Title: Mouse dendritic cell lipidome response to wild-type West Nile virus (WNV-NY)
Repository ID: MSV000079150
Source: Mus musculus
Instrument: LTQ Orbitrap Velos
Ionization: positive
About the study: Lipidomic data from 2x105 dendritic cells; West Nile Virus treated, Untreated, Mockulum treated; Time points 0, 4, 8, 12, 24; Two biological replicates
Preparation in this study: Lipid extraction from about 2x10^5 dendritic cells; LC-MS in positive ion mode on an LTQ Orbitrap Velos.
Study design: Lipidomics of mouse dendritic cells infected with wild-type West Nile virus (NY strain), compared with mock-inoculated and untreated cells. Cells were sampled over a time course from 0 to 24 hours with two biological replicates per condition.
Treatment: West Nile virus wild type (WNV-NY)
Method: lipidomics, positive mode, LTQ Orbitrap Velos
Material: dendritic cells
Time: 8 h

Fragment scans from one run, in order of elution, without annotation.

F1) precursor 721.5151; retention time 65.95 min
184.0367;931
380.3248;723
385.2596;455
527.8545;480
614.2886;691
661.7063;691
663.7477;537
694.7321;873
703.0052;613
703.8419;1000

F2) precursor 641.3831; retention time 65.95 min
121.1640;33
195.0392;37
255.2349;154
269.3229;30
279.8877;47
283.2657;1000
284.2691;160
311.2967;152
323.3476;37
446.9941;36

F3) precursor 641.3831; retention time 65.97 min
194.9710;540
255.2026;106
283.3485;1000
311.3881;90
578.5967;115
583.4930;158
595.6584;59
622.7928;150
623.7817;468
624.6351;211

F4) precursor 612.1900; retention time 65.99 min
221.0095;38
281.0164;36
283.1444;47
355.0713;572
356.0609;398
357.0486;1000
371.0930;36
373.0901;52
579.1296;84
595.0032;79

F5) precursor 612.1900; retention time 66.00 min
221.0710;36
281.0569;45
283.0897;47
355.1295;613
356.1046;370
357.0889;1000
357.7141;62
373.1533;51
579.1556;83
595.2239;60

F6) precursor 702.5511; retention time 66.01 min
95.0863;39
266.2867;61
309.2812;73
313.2770;587
339.2925;1000
364.2648;113
390.2797;76

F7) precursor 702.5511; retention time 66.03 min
313.2768;100
339.3058;268
364.2698;1000
390.2773;596
684.6462;260

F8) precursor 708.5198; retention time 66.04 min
495.2715;454
551.3343;1000
607.3975;875
663.4606;293

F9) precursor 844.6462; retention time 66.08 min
182.1180;1000
788.4718;60
789.5964;69
801.5262;46
825.8789;47
826.9707;57
827.7899;49

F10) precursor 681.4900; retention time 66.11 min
309.2159;396
537.4441;853
583.5491;329
621.4501;1000
625.4990;486
627.1340;378
639.4274;425
646.3553;514
663.7328;962
664.7825;524

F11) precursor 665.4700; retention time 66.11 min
440.2110;83
441.2145;77
495.2712;116
496.2747;696
497.2776;875
552.3376;440
553.3409;1000
608.4012;76
609.4042;431
665.4659;54

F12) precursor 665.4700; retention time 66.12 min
552.4286;83
553.3860;152
607.8063;33
608.6080;294
609.4388;1000
610.4808;31
630.5909;34

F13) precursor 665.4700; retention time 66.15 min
552.4665;82
553.4108;161
608.6768;355
609.4872;1000
610.2758;43
630.6307;30

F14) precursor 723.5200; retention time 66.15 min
246.0717;87
467.3871;173
471.0659;90
495.2676;264
496.2745;348
551.3341;309
552.3365;1000
607.3928;146
608.4026;583
664.4601;161

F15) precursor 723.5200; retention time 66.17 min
467.4461;32
599.5565;59
608.4639;78
663.3516;97
664.5146;1000
665.5865;64
705.4797;45
706.6302;74

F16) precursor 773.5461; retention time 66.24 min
104.1441;35
184.0753;655
185.0783;64
213.9935;35
241.2582;34
440.8280;39
504.2552;39
521.2678;97
657.3599;33
773.5466;1000

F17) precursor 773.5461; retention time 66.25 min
184.1407;221
377.3464;127
632.6707;342
649.6584;139
715.7646;163
731.3027;278
732.0304;132
743.5244;201
755.5927;1000
756.5583;414

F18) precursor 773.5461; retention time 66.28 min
184.0651;195
521.2662;457
579.6541;138
632.5941;555
649.5652;209
713.7909;369
731.6678;338
755.0552;362
755.8523;1000
756.8680;320

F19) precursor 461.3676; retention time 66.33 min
83.1141;71
113.1297;89
141.1253;703
149.0867;82
155.1497;452
289.1620;1000
303.1541;880
307.1769;549
321.1995;457
443.5292;175

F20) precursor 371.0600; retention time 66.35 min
116.9693;131
159.0167;31
195.0383;1000
268.9526;82
311.0001;106
329.0109;142
353.0477;45
371.0584;66

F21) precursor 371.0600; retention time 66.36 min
129.0676;46
147.0757;33
195.0148;209
241.1163;37
259.1770;144
294.9913;89
310.9702;102
329.0080;1000
353.1193;147
355.0584;323

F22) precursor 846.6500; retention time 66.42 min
183.2332;396
283.3395;272
547.5316;288
573.6873;280
575.5457;446
786.7919;186
811.9497;180
816.7656;212
828.6782;1000
829.7524;303

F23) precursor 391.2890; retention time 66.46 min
113.0807;274
148.9914;831
167.0193;246
233.1971;38
251.1434;32
261.0610;151
279.1588;1000
331.2787;45
373.3739;162

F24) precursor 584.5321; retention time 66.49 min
313.2752;827
451.4962;82
456.3198;86
521.5910;215
526.7018;198
541.0765;108
548.5112;108
549.6073;268
566.5276;1000
567.5063;868

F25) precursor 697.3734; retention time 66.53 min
305.3159;310
311.3664;281
312.3440;82
323.3133;1000
340.0421;210
340.6660;32
426.4613;32
678.4172;60
679.7510;329
680.5170;853

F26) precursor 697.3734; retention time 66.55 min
311.2933;313
312.2675;52
323.3000;1000
339.9965;339
679.0802;190
680.2357;979
680.9260;46

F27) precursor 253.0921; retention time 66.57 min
168.9633;136
175.0020;252
177.0018;263
193.0263;1000
194.9770;657
197.1881;172
211.1119;722
217.1372;200
225.2414;131
235.1624;989

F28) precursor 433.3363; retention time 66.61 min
98.9853;439
149.0249;1000
167.0359;39
208.9545;46
210.9531;71

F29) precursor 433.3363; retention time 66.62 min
85.0366;490
127.0541;629
141.0216;741
148.9478;282
275.0870;967
289.0929;1000
293.2151;362
307.2016;230
320.9616;394
322.9232;258

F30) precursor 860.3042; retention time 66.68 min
314.3221;1000
315.3719;139
413.3845;124
414.2707;122
469.4415;89
608.0698;406
800.6068;104
841.7318;229
842.8118;275
843.7922;117

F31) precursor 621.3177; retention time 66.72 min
215.1455;90
223.0546;101
271.2088;219
279.1177;181
335.1808;157
427.0686;66
433.1591;236
453.1283;127
509.1907;294
621.3172;1000

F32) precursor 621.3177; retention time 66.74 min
215.1357;45
241.2305;80
271.1923;132
279.1580;57
335.1646;186
433.1745;128
453.0762;44
509.1884;454
565.2680;1000
603.6931;71

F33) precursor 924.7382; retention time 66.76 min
394.3664;427
577.9140;523
735.3671;521
782.5343;536
824.5673;417
826.8090;478
831.4784;525
865.6069;488
907.0464;1000
908.1710;904

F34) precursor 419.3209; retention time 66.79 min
127.0892;604
149.0686;307
166.9779;53
195.2195;40
261.1866;199
275.1224;1000
289.1458;116
293.1117;393
307.2473;67
359.2180;38

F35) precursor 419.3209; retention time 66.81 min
127.0866;838
141.0907;109
148.9671;283
261.1005;155
275.2119;1000
289.1784;286
293.1475;541
363.1385;127
401.2656;547
402.2072;105

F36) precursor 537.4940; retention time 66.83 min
137.1334;196
225.1796;371
239.2385;472
281.2689;1000
282.3022;232
492.5067;508
504.1894;298
519.4808;544
520.2297;882
521.2087;262

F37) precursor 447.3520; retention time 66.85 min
85.0856;264
99.1210;190
141.0820;789
148.9698;72
289.1728;1000
307.1596;417

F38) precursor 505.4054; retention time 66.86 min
208.9496;153
261.2711;198
332.1990;267
410.9477;145
447.4572;152
456.5213;182
469.5655;218
486.5584;170
487.4032;1000
488.4721;720

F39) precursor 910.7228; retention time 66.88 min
384.3266;449
451.4180;459
554.4435;496
638.5789;468
763.4489;361
822.8743;1000
833.6478;666
850.7402;761
883.2083;363
892.9025;796

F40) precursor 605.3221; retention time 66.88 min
159.0820;137
213.1658;137
215.1452;295
223.0541;236
243.1767;122
271.2084;744
279.1172;1000
297.1280;158
335.1804;559
605.3211;531

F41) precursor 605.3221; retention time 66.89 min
215.1131;100
223.0717;83
241.0618;98
243.1106;77
271.2004;446
279.0865;414
297.0756;166
335.1662;1000
493.2213;231
549.2769;683

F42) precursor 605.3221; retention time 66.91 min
215.1198;120
223.0056;74
241.0692;136
271.1862;442
279.0711;421
297.0709;161
335.1839;1000
353.1831;64
493.1877;228
549.2616;716

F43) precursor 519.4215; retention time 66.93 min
149.1269;123
281.3455;123
305.3399;121
459.4225;152
469.5515;548
477.5325;110
500.8710;347
501.5155;1000
502.3907;300
503.3455;224

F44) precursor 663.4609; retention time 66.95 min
217.0202;92
439.2076;110
469.3335;53
495.2713;1000
551.3339;918
607.3970;330
663.4611;42

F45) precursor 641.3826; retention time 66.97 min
191.9644;58
195.0380;67
255.2330;140
256.1970;66
260.7679;61
283.2658;1000
284.2693;383
311.2978;250
312.3009;188
313.3036;81

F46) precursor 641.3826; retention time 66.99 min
195.0295;690
283.3000;1000
284.3029;503
311.3623;414
359.1878;194
578.7843;159
583.6007;238
622.6270;283
623.5633;705
624.4673;328

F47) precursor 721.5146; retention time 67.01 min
184.0399;609
465.3219;139
565.4753;188
591.5461;138
595.5610;172
661.6499;243
676.6769;189
694.5797;266
703.6250;1000
704.6790;178

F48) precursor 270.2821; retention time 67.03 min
112.1171;54
158.0924;1000
195.2172;129
210.2379;110
224.2188;70
228.1264;82
242.0602;50
252.1519;658
253.2023;49
261.2424;70

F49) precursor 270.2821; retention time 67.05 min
158.1436;1000
206.2130;35
210.1118;34
225.2169;61
228.1200;41
234.2704;55
252.1083;385
253.1602;106

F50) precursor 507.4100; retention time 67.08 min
224.9921;208
237.2279;176
253.0337;163
255.2731;152
269.2853;239
448.4524;221
461.4465;169
462.4130;1000
489.4893;803
490.4703;182

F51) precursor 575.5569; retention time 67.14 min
265.2841;40
277.2835;33
282.2589;324
294.2515;430
311.2809;160
313.3327;51
339.3253;102
546.6140;74
557.5460;59
558.5668;1000

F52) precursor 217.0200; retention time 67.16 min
143.0788;75
147.1120;199
156.0090;206
157.1670;796
173.1205;164
185.1864;363
189.2064;95
199.1972;1000
200.1700;77
203.1919;255

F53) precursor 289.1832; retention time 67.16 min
98.9852;154
106.0873;122
125.0011;323
160.9775;176
162.9751;341
172.9732;927
174.9164;1000
224.9684;393
229.0367;159
279.2437;110

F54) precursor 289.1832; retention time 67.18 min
161.0722;164
201.2099;344
215.2430;274
227.0895;178
229.0429;597
230.0529;184
231.1073;242
243.2074;420
247.2252;234
271.2859;1000

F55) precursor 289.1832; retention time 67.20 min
107.1061;149
153.1423;110
177.0760;162
191.1458;210
211.2032;132
227.1128;343
229.0463;218
230.1143;149
247.0130;117
271.2212;1000

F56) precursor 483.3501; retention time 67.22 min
170.9184;135
227.1479;186
329.1338;381
343.2643;427
441.2863;154
447.3448;137
451.2874;139
464.5103;210
465.4315;1000
466.3997;537

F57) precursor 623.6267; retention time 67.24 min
117.0112;1000
282.2812;220
299.3088;205
310.3141;147
323.1807;145
327.3413;215
361.1007;414
387.1544;211
417.1624;829
434.1566;128

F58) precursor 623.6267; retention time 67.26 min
361.1367;151
417.1451;1000
511.2545;45
565.5939;565
566.3170;42
567.3180;186
605.6324;103
606.5699;33
614.9691;33

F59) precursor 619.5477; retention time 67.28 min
309.3226;77
395.3509;79
425.1946;301
426.1716;123
559.5496;90
561.4532;241
584.3689;93
600.6113;116
601.6969;1000
602.7377;203

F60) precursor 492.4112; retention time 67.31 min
447.4084;219
448.3477;1000
457.5250;35
475.4464;148

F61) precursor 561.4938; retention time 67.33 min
263.2097;103
281.2413;157
405.4851;126
419.4335;130
449.5123;102
463.5376;146
477.4406;119
525.5005;284
543.5307;1000
544.5060;143

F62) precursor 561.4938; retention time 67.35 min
281.1964;127
307.2480;108
391.4554;126
405.3208;124
419.4980;116
463.3272;132
477.5021;127
525.5502;268
543.5154;1000
544.5770;111

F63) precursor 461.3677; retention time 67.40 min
83.1198;74
99.1273;437
141.0589;932
149.0363;172
155.0547;655
289.0944;968
303.0671;1000
307.2227;529
321.1371;367
443.4883;113

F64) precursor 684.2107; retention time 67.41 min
341.0278;145
355.0978;183
429.1048;1000
429.7206;35

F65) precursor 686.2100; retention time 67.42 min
341.0148;99
342.0192;50
342.9821;129
355.0450;101
356.0862;66
357.0708;141
429.1162;431
430.1126;426
431.0997;1000
447.1679;41

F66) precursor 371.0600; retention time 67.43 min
116.9693;132
195.0382;1000
268.9527;83
311.0000;109
329.0107;144
353.0476;44
371.0584;69

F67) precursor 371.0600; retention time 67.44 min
129.0322;56
147.0490;49
195.0274;205
259.1776;149
268.8964;46
295.0222;97
310.9893;81
329.0247;1000
353.1149;177
355.0963;364

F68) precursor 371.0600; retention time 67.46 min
129.0431;54
147.0353;41
194.9815;178
241.1377;41
259.1693;142
295.0038;103
311.0002;96
329.0110;1000
353.0276;163
355.1719;325

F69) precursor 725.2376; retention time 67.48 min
313.3666;183
351.4052;300
364.3727;152
454.3318;165
580.6868;302
690.6322;259
706.8113;446
707.7028;1000
708.6500;807
709.3257;159

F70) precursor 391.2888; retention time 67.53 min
113.1450;268
149.0206;691
167.0012;163
233.2290;54
251.1143;39
261.1003;193
279.1062;1000
331.2158;35
373.3111;320
374.4201;65

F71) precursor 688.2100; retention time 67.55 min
343.0031;169
344.0335;96
357.1204;219
359.1177;95
429.0945;167
430.0970;225
431.0634;1000
432.0641;556
433.0585;860
670.8677;133

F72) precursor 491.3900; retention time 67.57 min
193.2384;61
221.1487;107
235.2544;64
379.3173;68
431.4600;81
441.4891;547
446.2795;82
453.1359;221
455.1505;468
473.4527;1000

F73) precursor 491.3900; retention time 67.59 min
149.1106;87
221.2171;92
235.1888;114
403.3051;112
441.4875;394
453.0960;116
455.0132;338
455.7994;156
473.5260;1000
474.4840;241

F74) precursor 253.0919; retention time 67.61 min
151.1053;88
175.0284;133
177.0212;109
193.1067;774
195.1539;562
197.2289;64
211.0464;619
225.0817;157
235.2489;1000
236.2609;132

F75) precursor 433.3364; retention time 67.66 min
98.9853;258
149.0249;1000
208.9560;35
210.9533;51
239.0021;56
291.1069;31

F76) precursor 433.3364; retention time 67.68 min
85.1070;455
99.1162;196
127.0469;656
141.0683;829
148.9904;223
275.0721;1000
289.0483;917
293.2322;290
307.0999;299
320.9387;224

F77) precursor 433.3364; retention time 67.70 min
99.1303;264
127.0644;685
141.0695;713
148.9902;257
275.1130;1000
289.1172;971
293.1304;330
307.1620;348
322.9353;177
416.2857;244

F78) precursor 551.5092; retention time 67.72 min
123.1052;128
137.0600;92
151.1085;65
221.1604;175
239.2023;1000
267.2968;61
295.2953;53
495.2624;850
533.5362;186
534.4251;105

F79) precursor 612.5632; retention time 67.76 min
283.1979;77
313.2621;619
339.2712;531
355.0996;313
356.0714;199
357.0795;471
556.3652;258
577.6429;1000
594.6750;327
595.5602;939

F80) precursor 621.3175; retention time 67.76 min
215.1455;102
223.0544;109
271.2087;211
279.1172;181
335.1804;151
427.0685;57
433.1583;216
453.1280;119
509.1903;287
621.3166;1000

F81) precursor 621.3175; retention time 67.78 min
241.1846;79
271.1553;141
279.0754;58
335.1659;209
427.0984;46
433.2581;130
453.1426;48
509.2004;444
565.2459;1000
603.6687;56

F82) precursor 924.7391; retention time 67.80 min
625.6055;224
651.6853;208
782.7424;248
846.2019;147
858.6302;291
861.9506;178
866.5566;177
889.6713;203
906.4957;155
907.1268;1000

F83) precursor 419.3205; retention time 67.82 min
85.1208;170
127.0679;348
141.1330;111
149.0009;282
166.9074;119
261.2400;175
275.0952;1000
289.1998;119
293.1465;220
401.3430;274

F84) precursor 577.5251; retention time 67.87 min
123.1414;70
135.1339;121
137.0718;79
149.0757;80
239.2369;404
247.2261;225
265.2411;1000
313.2513;457
321.2787;201
559.6083;113

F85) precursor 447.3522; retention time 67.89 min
85.0695;252
99.0496;199
141.0535;753
148.9500;84
289.0999;1000
307.1316;392

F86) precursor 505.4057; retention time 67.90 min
205.2205;137
215.1846;116
235.1618;132
253.2852;171
281.1923;109
417.3788;207
455.4685;747
459.9199;109
487.5244;1000
488.4461;404

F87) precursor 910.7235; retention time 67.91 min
489.1229;227
608.6644;365
704.6886;300
762.5896;297
771.0282;277
863.7476;708
890.2819;243
892.8094;1000
893.8242;343
903.0161;217

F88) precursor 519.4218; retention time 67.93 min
191.2022;107
283.3076;141
293.3099;121
407.3818;125
469.5717;527
470.5694;117
483.5597;127
501.3799;1000
502.3730;306
503.2159;105

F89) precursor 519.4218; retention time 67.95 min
163.0751;119
165.1966;133
467.4810;219
468.5281;158
469.4931;752
483.7050;146
500.8136;268
501.5465;1000
502.5222;274
503.3040;172

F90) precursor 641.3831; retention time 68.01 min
195.0827;506
283.2775;981
284.2634;155
312.2497;274
578.5199;92
581.4214;108
583.5792;321
622.8086;243
623.5916;1000
624.5788;406

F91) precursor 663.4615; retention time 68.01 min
217.0203;160
439.2074;111
469.3341;110
495.2714;1000
551.3342;854
607.3973;285

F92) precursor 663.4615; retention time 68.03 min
469.3559;200
551.3501;180
607.3931;1000
608.1193;44

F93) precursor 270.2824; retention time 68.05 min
158.1915;1000
172.0797;95
193.1173;49
210.1875;82
228.1237;51
242.2054;58
252.2121;401
253.2199;196

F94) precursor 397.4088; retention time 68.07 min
215.2453;578
229.2415;614
243.1745;693
257.2245;1000
271.2761;879
285.2407;780
299.3446;994
313.3321;783
327.3596;792
341.2578;541

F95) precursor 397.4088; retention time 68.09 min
215.1174;345
229.2756;380
243.1897;637
257.1384;426
271.2658;671
285.2946;1000
299.3406;486
313.3716;678
341.3290;340
379.3389;591

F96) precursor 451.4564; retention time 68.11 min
255.2460;34
397.4370;1000
433.4588;102

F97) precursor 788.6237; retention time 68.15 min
184.0092;1000
184.8849;46
283.3146;48
309.2883;38
732.3375;66
770.8530;88
771.6963;64

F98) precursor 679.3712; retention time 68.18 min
409.4555;85
619.6064;173
620.5443;157
621.6887;99
623.3997;92
625.1987;81
636.7520;95
644.5073;83
661.4823;1000
662.4703;468

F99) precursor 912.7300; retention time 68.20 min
484.7626;223
561.4897;167
699.4025;206
716.4220;187
728.2051;246
787.4136;320
854.0109;346
894.9548;1000
895.9369;253
904.5563;187

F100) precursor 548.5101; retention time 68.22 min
419.3611;95
475.3537;1000
530.7012;421
531.5498;198
